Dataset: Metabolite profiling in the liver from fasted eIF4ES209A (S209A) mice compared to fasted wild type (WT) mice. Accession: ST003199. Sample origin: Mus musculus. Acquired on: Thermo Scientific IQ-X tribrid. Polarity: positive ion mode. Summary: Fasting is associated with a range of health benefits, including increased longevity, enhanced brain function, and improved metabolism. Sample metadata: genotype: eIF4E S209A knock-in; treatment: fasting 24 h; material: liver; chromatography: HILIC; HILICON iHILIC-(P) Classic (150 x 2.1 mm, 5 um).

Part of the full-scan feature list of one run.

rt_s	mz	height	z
606	397.103	1.7e5	-
606	195.616	1.1e5	-
606	940.214	1.1e5	-
606	979.470	5.0e4	-
606	270.148	3.6e4	-
609	112.087	4.6e5	1
609	775.212	1.9e5	1
609	72.081	1.1e5	-
609	746.099	1.0e5	-
609	904.053	8.6e4	-
609	388.111	5.1e4	-
609	758.335	4.4e4	-
609	370.247	4.3e4	-
609	783.512	3.9e4	-
609	870.716	3.9e4	-
611	188.116	4.5e5	2
611	338.031	3.9e5	-
611	190.108	2.2e5	1
611	239.139	1.9e5	1
611	147.113	1.8e5	-
611	508.004	1.3e5	-
611	383.219	9.9e4	-
611	400.245	9.6e4	1
611	257.150	8.8e4	-
611	310.202	8.7e4	-
611	903.975	8.2e4	-
611	248.077	8.0e4	-
611	83.060	7.9e4	-
611	940.011	7.4e4	-
611	870.568	7.2e4	-
611	288.254	6.2e4	-
611	979.304	6.1e4	-
611	313.177	5.7e4	-
611	126.022	5.3e4	-
611	758.269	5.2e4	-
611	215.095	5.2e4	-
611	325.213	4.7e4	-
611	360.013	3.9e4	-
611	180.087	3.7e4	-
611	132.066	3.7e4	-
611	714.811	3.6e4	-
612	664.787	1.4e5	2
612	365.208	1.0e5	1
612	839.405	8.9e4	-
612	548.085	7.2e4	2
612	566.196	5.5e4	-
612	228.663	3.7e4	-
612	758.569	3.1e4	-
614	132.102	2.6e5	-
614	537.100	1.3e5	-
614	870.419	8.9e4	-
614	256.031	7.6e4	-
614	283.602	6.0e4	-
614	673.300	3.7e4	-
616	164.128	1.9e5	-
616	839.619	7.9e4	-
616	810.495	7.3e4	-
616	810.563	6.9e4	-
616	281.107	6.2e4	-
616	839.548	5.4e4	-
616	758.367	4.5e4	-
616	166.072	3.7e4	-
619	203.142	7.5e4	-
619	870.605	7.1e4	-
619	484.977	6.0e4	-
619	839.656	5.8e4	-
619	452.134	3.7e4	-
619	758.496	3.5e4	-
620	184.090	3.6e5	1
620	606.085	2.1e5	1
620	193.097	1.7e5	1
620	204.148	1.3e5	-
620	101.071	1.3e5	-
620	194.154	1.3e5	1
620	810.599	8.9e4	-
620	102.128	8.7e4	-
620	158.129	8.7e4	-
620	839.476	7.6e4	-
620	176.071	6.3e4	-
620	126.066	5.8e4	-
620	192.090	5.3e4	-
620	155.129	5.0e4	-
620	466.014	4.7e4	-
620	628.067	4.5e4	-
620	312.194	4.3e4	-
620	246.134	4.0e4	-
620	259.022	3.6e4	-
622	810.530	5.2e4	-
622	940.172	5.1e4	-
622	212.111	3.4e4	-
625	309.166	2.2e5	1
625	904.011	1.6e5	-
625	940.092	1.0e5	-
625	111.055	9.9e4	-
625	870.382	9.8e4	-
625	940.051	9.2e4	-
625	88.112	9.0e4	-
625	191.082	8.8e4	-
625	870.344	8.7e4	-
625	940.134	8.2e4	-
